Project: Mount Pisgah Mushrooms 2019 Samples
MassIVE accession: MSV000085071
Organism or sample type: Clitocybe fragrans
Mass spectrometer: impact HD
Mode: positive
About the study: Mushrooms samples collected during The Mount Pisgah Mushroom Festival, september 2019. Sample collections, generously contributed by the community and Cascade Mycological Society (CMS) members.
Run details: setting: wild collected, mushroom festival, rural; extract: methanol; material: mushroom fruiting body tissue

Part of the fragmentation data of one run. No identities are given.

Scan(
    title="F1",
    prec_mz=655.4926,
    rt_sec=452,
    data=[(105.043,15),(109.074,10),(123.016,13),(197.063,11),(249.095,10),(304.221,11),(319.215,210),(320.217,58),(333.230,105),(334.234,21),(335.247,41),(336.252,16),(337.265,33),(338.264,11),(339.282,15),(341.198,43),(343.217,52),(344.218,12),(357.234,37),(373.227,38),(374.231,10),(375.242,61),(376.241,12),(652.482,11),(652.529,10),(653.430,15),(653.476,57),(655.492,999)]
)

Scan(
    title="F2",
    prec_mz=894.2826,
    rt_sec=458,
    data=[(62.027,94),(149.023,80),(167.033,90),(223.047,157),(225.026,83),(239.079,144),(281.041,57),(284.997,127),(297.068,60),(299.050,259),(341.009,94),(355.061,999),(356.061,285),(357.057,176),(359.018,293),(360.018,112),(361.017,72),(371.094,225),(372.097,85),(373.084,96),(415.027,70),(429.083,160),(430.083,121),(431.078,123),(445.113,121),(503.102,60),(891.712,102),(892.708,79)]
)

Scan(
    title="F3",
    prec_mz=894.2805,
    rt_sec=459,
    data=[(62.026,77),(147.042,59),(149.021,75),(167.034,155),(223.046,163),(225.027,56),(239.079,115),(281.037,103),(284.997,118),(297.071,69),(299.050,271),(341.007,64),(355.060,999),(356.061,336),(357.061,226),(359.019,270),(360.022,96),(361.016,66),(371.092,289),(372.094,82),(415.029,68),(429.082,272),(430.082,111),(431.083,62),(445.112,87),(446.116,61),(891.713,145),(892.708,99)]
)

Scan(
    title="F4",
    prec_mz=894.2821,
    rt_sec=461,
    data=[(62.028,76),(149.022,68),(167.033,74),(223.047,165),(225.025,81),(239.080,148),(281.039,114),(284.996,104),(297.071,78),(299.049,288),(300.052,80),(341.006,82),(355.061,999),(356.062,308),(357.059,210),(359.019,289),(360.021,81),(361.016,66),(371.092,284),(372.096,98),(373.088,87),(415.029,82),(429.082,222),(430.082,129),(445.112,105),(503.102,60),(891.704,92),(892.718,75)]
)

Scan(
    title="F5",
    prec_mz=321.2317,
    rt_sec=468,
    data=[(81.036,43),(91.026,51),(93.042,43),(105.042,79),(109.038,111),(119.056,42),(123.055,999),(124.056,61),(133.080,54),(135.056,73),(136.060,83),(137.073,156),(139.086,92),(145.080,66),(149.070,71),(159.096,62),(179.123,863),(180.127,75),(187.130,71),(205.135,55),(265.165,847),(266.169,162),(303.213,60),(319.157,65),(319.217,95),(321.231,580)]
)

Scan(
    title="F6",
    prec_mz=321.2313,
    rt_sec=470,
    data=[(95.059,40),(109.036,52),(123.054,171),(179.122,999),(180.126,160),(193.138,46),(265.165,124),(321.231,257)]
)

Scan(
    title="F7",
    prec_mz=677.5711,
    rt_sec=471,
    data=[(109.072,6),(118.062,6),(122.070,8),(123.016,6),(123.072,5),(132.080,7),(193.061,7),(211.074,5),(409.247,5),(495.267,6),(576.503,12),(577.518,8),(674.522,17),(674.587,7),(675.319,8),(675.416,5),(675.525,67),(677.571,999)]
)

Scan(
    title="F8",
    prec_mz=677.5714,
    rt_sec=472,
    data=[(118.062,9),(132.075,9),(141.067,7),(167.047,6),(197.058,6),(233.093,6),(263.151,6),(295.141,8),(349.187,8),(419.223,6),(495.265,8),(495.402,6),(505.316,8),(551.325,6),(607.391,7),(674.514,24),(674.579,8),(675.327,6),(675.428,32),(675.525,96),(677.570,999)]
)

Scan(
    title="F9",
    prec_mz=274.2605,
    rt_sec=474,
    data=[(70.031,28),(88.046,171),(91.025,28),(105.044,29),(106.061,65),(117.044,53),(191.071,44),(204.073,74),(212.217,48),(230.125,45),(254.230,74),(256.247,167),(272.189,36),(274.259,999)]
)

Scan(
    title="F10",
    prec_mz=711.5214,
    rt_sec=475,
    data=[(105.041,60),(109.077,59),(122.070,62),(335.245,103),(357.230,495),(377.260,694),(378.263,169),(379.269,57),(439.192,67),(455.291,65),(495.267,114),(551.326,211),(552.330,62),(575.496,84),(595.468,68),(596.476,74),(599.497,106),(607.386,137),(608.384,71),(611.464,353),(612.464,71),(613.482,67),(663.464,124),(708.517,85),(709.369,60),(709.464,301),(709.562,76),(711.521,999)]
)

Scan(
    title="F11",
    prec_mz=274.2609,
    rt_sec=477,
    data=[(70.033,56),(88.047,28),(91.025,32),(105.041,44),(106.060,64),(148.062,34),(212.218,29),(230.128,44),(256.250,135),(272.242,33),(274.261,999)]
)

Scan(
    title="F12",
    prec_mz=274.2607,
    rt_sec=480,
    data=[(88.046,66),(106.059,177),(107.057,28),(117.046,44),(132.054,25),(155.063,61),(156.150,32),(177.144,28),(205.085,26),(230.123,73),(230.231,46),(254.232,51),(256.249,139),(272.313,51),(274.260,999)]
)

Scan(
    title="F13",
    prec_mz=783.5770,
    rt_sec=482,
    data=[(184.053,999),(185.056,60),(783.578,265)]
)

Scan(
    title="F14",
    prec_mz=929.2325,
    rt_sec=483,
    data=[(167.034,32),(223.049,41),(224.051,29),(225.039,35),(281.036,44),(284.998,37),(299.049,79),(300.050,38),(301.049,32),(341.007,30),(355.061,259),(356.063,180),(357.060,153),(358.056,41),(359.018,106),(360.019,65),(361.020,63),(371.093,112),(372.094,77),(373.089,85),(429.080,71),(430.082,61),(431.080,72),(445.114,28),(446.118,35),(926.720,30),(927.732,34),(929.233,999)]
)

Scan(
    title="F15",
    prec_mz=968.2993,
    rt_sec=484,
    data=[(62.026,64),(221.067,66),(223.047,80),(239.076,129),(281.042,113),(297.072,86),(299.048,309),(300.045,66),(301.048,76),(341.008,112),(355.061,999),(356.061,344),(357.060,205),(359.018,331),(360.023,109),(371.092,312),(372.091,117),(373.091,126),(415.033,96),(429.083,441),(430.082,180),(431.077,181),(445.115,145),(503.101,63),(879.638,107),(907.775,96),(965.720,140),(966.720,127)]
)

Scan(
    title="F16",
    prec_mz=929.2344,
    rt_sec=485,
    data=[(223.045,69),(224.049,25),(281.036,27),(285.001,35),(297.069,25),(299.049,112),(300.051,53),(301.050,53),(341.009,34),(355.061,313),(356.061,171),(357.059,135),(358.061,47),(359.022,128),(360.021,66),(361.021,38),(371.093,135),(372.094,76),(373.094,82),(374.089,27),(375.087,21),(429.080,76),(430.084,54),(431.086,62),(445.111,45),(446.115,28),(927.670,24),(929.233,999)]
)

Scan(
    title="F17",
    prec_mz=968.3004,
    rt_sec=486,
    data=[(62.028,112),(223.050,139),(239.079,230),(284.995,133),(299.051,464),(301.046,119),(341.009,102),(355.061,999),(356.063,281),(357.058,336),(359.017,436),(360.018,102),(361.021,138),(371.093,441),(372.096,179),(373.082,132),(429.083,488),(430.084,299),(431.080,166),(445.117,102),(447.113,102),(503.105,125),(878.621,82),(907.776,125),(908.796,129),(965.713,308),(966.689,98),(966.731,103)]
)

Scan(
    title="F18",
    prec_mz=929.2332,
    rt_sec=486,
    data=[(167.034,31),(223.048,63),(225.027,24),(281.035,37),(284.997,39),(297.072,25),(299.051,91),(300.051,45),(301.050,38),(341.007,24),(355.061,220),(356.062,177),(357.061,157),(358.062,53),(359.020,99),(360.022,46),(361.016,48),(371.092,66),(372.094,67),(373.091,86),(429.080,88),(430.084,55),(431.081,70),(445.112,29),(446.112,25),(447.118,42),(927.706,24),(929.230,999)]
)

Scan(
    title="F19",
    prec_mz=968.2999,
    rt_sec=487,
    data=[(149.020,137),(167.035,101),(223.046,113),(225.026,89),(239.080,129),(281.039,83),(284.997,130),(299.051,314),(300.049,82),(341.009,119),(355.060,999),(356.063,217),(357.058,156),(358.057,80),(359.019,247),(360.021,80),(361.015,103),(371.090,412),(372.094,123),(373.088,82),(429.083,471),(430.082,280),(431.079,124),(432.077,64),(445.115,106),(879.636,63),(907.777,69),(965.717,140)]
)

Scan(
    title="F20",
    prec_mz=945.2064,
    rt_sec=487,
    data=[(109.074,30),(134.976,27),(233.102,34),(355.056,27),(377.259,33),(391.199,29),(515.409,29),(541.129,36),(635.471,28),(653.492,42),(859.590,29),(931.697,53),(941.701,79),(941.757,54),(942.648,38),(942.728,65),(943.622,33),(943.703,57),(945.205,999)]
)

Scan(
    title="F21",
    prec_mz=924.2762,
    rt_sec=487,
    data=[(149.022,46),(167.034,41),(223.046,159),(225.029,68),(239.079,43),(281.039,86),(284.997,151),(297.069,101),(299.049,290),(300.049,91),(301.045,55),(341.009,71),(355.061,999),(356.061,310),(357.060,159),(358.058,46),(359.020,293),(360.021,120),(361.018,59),(371.092,587),(372.094,195),(373.087,111),(415.029,61),(429.083,428),(430.084,115),(431.081,86),(445.116,204),(446.115,75)]
)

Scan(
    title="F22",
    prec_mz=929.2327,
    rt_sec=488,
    data=[(73.015,26),(167.034,27),(223.048,44),(224.049,33),(225.028,33),(281.038,54),(284.999,41),(285.995,28),(299.052,77),(300.053,49),(301.048,48),(341.004,26),(355.061,307),(356.062,173),(357.060,207),(358.058,52),(359.021,88),(360.020,66),(361.019,59),(371.092,100),(372.093,77),(373.090,58),(429.082,78),(430.079,76),(431.078,57),(447.113,38),(927.695,25),(929.233,999)]
)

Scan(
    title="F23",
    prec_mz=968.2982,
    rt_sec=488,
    data=[(62.027,95),(167.034,121),(223.047,157),(225.029,169),(239.078,240),(281.035,107),(284.997,145),(299.048,494),(300.051,84),(355.060,999),(356.063,387),(357.061,287),(358.059,116),(359.019,433),(360.018,103),(371.094,413),(372.096,115),(373.094,123),(415.029,105),(429.080,523),(430.080,223),(431.083,102),(445.114,137),(879.623,109),(907.781,125),(908.778,101),(965.704,219),(966.721,137)]
)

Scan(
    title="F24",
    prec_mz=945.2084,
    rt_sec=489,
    data=[(123.091,61),(317.205,93),(621.497,64),(653.492,64),(781.587,73),(816.515,60),(853.657,79),(861.622,110),(862.623,87),(941.716,164),(941.795,65),(942.604,68),(942.695,116),(943.210,76),(945.203,999)]
)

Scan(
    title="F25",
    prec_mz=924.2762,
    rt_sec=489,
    data=[(223.047,86),(224.046,53),(225.026,83),(239.079,59),(284.999,206),(297.071,113),(299.051,266),(300.052,70),(341.006,42),(342.011,54),(355.062,999),(356.063,381),(357.060,174),(359.020,444),(360.022,98),(371.093,441),(372.094,92),(373.084,143),(415.030,63),(429.083,249),(430.084,136),(431.079,87),(445.112,102),(446.114,57),(921.700,61),(921.758,62),(922.707,48),(922.763,51)]
)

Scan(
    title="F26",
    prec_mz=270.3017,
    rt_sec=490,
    data=[(105.044,35),(111.092,28),(138.097,29),(184.184,53),(186.201,319),(187.203,50),(213.141,32),(226.235,187),(230.124,30),(251.197,48),(254.237,50),(270.302,999)]
)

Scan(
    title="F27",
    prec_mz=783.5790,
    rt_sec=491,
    data=[(184.053,999),(185.057,57),(739.429,56),(781.582,52),(783.578,231)]
)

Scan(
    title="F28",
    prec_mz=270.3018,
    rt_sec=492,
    data=[(86.066,33),(88.047,28),(97.073,51),(106.059,27),(111.090,26),(136.036,34),(158.093,29),(172.111,26),(184.188,55),(186.203,305),(187.202,41),(209.097,27),(223.075,26),(226.238,91),(227.242,35),(230.120,41),(254.236,84),(270.302,999)]
)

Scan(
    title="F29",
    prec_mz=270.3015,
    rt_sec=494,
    data=[(97.040,27),(133.997,35),(148.062,29),(186.203,305),(187.204,40),(226.239,140),(227.238,29),(230.119,64),(251.197,42),(254.233,33),(270.301,999)]
)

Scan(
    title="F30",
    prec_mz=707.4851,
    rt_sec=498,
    data=[(495.264,81),(551.328,91),(607.390,114),(639.495,999),(640.500,442),(641.503,131),(704.542,45),(705.602,291)]
)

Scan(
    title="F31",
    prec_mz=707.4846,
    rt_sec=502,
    data=[(495.260,66),(551.328,102),(552.330,56),(607.389,64),(639.496,999),(640.500,450),(641.503,121),(663.456,46),(705.499,73),(705.601,669)]
)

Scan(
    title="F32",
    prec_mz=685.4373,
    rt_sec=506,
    data=[(685.436,999),(685.556,8),(685.608,5)]
)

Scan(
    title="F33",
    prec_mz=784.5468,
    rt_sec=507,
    data=[(105.042,780),(106.045,111),(118.060,87),(122.070,999),(123.073,83),(124.061,480),(184.053,839),(439.195,48),(495.263,218),(496.269,63),(551.328,333),(552.332,150),(607.393,411),(608.393,223),(609.391,56),(663.454,329),(664.460,242),(665.457,46),(739.431,67),(781.633,44),(782.581,99),(784.550,54)]
)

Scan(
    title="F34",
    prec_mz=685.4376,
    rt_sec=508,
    data=[(685.437,999)]
)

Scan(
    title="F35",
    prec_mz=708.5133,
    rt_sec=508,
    data=[(439.199,125),(440.200,43),(495.262,705),(496.265,235),(497.267,45),(551.326,915),(552.331,353),(553.333,93),(607.390,999),(608.394,353),(609.397,91),(663.453,745),(664.458,365),(665.462,77)]
)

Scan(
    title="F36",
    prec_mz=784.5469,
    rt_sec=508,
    data=[(101.030,48),(103.027,40),(105.042,779),(106.046,77),(118.061,74),(122.070,999),(123.071,108),(124.061,464),(125.063,43),(184.053,484),(495.263,270),(496.266,90),(551.326,353),(552.332,158),(607.392,363),(608.395,212),(609.397,40),(663.455,361),(664.458,235),(665.463,42),(739.432,43),(784.547,48)]
)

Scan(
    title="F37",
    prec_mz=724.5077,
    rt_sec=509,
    data=[(495.261,76),(551.327,102),(607.390,97),(608.394,40),(663.455,79),(685.438,999),(686.441,405),(687.445,62)]
)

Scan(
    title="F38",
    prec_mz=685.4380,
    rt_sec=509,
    data=[(685.438,999)]
)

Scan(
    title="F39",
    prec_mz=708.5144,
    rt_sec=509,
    data=[(439.197,105),(495.263,649),(496.266,273),(497.269,48),(551.327,913),(552.332,345),(553.334,76),(607.391,999),(608.394,426),(609.397,86),(663.455,768),(664.459,365),(665.464,82)]
)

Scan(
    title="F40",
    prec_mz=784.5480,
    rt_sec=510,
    data=[(103.028,44),(105.042,853),(106.045,59),(118.060,58),(122.071,999),(123.070,159),(124.061,508),(125.063,59),(184.053,411),(495.262,215),(496.266,96),(551.328,375),(552.332,187),(607.392,420),(608.393,286),(663.455,425),(664.458,253),(665.462,42),(782.579,63)]
)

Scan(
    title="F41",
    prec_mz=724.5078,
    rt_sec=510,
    data=[(495.264,71),(551.328,102),(607.391,98),(608.394,46),(663.454,82),(664.458,43),(685.437,999),(686.441,412),(687.444,71)]
)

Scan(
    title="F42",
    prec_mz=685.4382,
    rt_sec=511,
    data=[(685.438,999)]
)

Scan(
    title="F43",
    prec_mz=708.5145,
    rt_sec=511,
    data=[(439.199,141),(495.263,763),(496.267,293),(497.269,47),(551.327,934),(552.331,389),(553.334,76),(607.392,999),(608.394,432),(609.398,97),(663.454,773),(664.459,373),(665.460,93)]
)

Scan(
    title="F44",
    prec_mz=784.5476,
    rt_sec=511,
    data=[(105.042,766),(106.046,66),(118.060,58),(122.071,999),(123.072,136),(124.061,440),(184.054,210),(439.197,44),(495.262,238),(496.266,91),(551.328,392),(552.330,169),(607.392,457),(608.395,204),(609.396,50),(663.456,396),(664.459,269),(665.462,56),(784.545,46)]
)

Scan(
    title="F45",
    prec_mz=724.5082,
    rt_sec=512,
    data=[(495.263,88),(551.327,116),(607.391,109),(608.393,45),(663.456,90),(664.459,41),(685.438,999),(686.442,396),(687.444,71)]
)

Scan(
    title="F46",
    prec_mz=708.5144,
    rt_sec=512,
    data=[(439.199,144),(495.263,823),(496.267,272),(497.268,51),(551.326,999),(552.330,371),(553.332,75),(607.390,876),(608.395,396),(609.395,70),(663.455,663),(664.460,318),(665.462,82)]
)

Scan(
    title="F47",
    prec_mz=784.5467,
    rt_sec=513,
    data=[(105.042,732),(106.046,69),(118.060,46),(122.070,999),(123.070,112),(124.061,421),(184.053,224),(495.262,244),(496.268,92),(551.327,364),(552.330,147),(607.391,357),(608.394,226),(663.455,348),(664.458,261),(665.467,50),(784.550,46)]
)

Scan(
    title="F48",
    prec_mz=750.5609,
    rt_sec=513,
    data=[(86.066,999),(87.070,66),(88.082,299),(495.262,562),(496.266,166),(551.327,555),(552.329,199),(553.333,55),(607.391,697),(608.392,310),(609.397,73),(663.453,556),(664.455,238),(665.458,55),(685.436,66),(747.558,59),(750.557,92)]
)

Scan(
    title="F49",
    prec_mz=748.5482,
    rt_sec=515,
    data=[(83.030,54),(86.067,999),(87.062,46),(88.082,283),(253.097,45),(449.309,57),(463.277,52),(464.279,76),(465.293,119),(495.265,236),(496.268,96),(551.324,539),(552.326,195),(575.506,64),(607.390,435),(608.393,248),(663.454,376),(664.456,102),(665.464,64),(687.447,47),(731.634,55),(745.493,166),(745.545,143),(745.594,233),(746.491,94),(746.567,94),(746.605,105),(748.556,109)]
)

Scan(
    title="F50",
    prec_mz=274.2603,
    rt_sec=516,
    data=[(70.033,43),(84.050,23),(88.045,101),(102.063,40),(105.042,25),(106.059,91),(117.044,27),(184.958,39),(188.005,22),(191.062,24),(203.065,33),(205.084,38),(218.086,23),(230.126,65),(233.126,24),(254.230,47),(256.248,238),(257.251,25),(272.238,29),(272.308,25),(274.259,999)]
)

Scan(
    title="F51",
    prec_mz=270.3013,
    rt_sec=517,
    data=[(105.045,34),(186.201,267),(187.206,36),(226.236,184),(227.238,52),(230.128,29),(256.243,23),(270.302,999)]
)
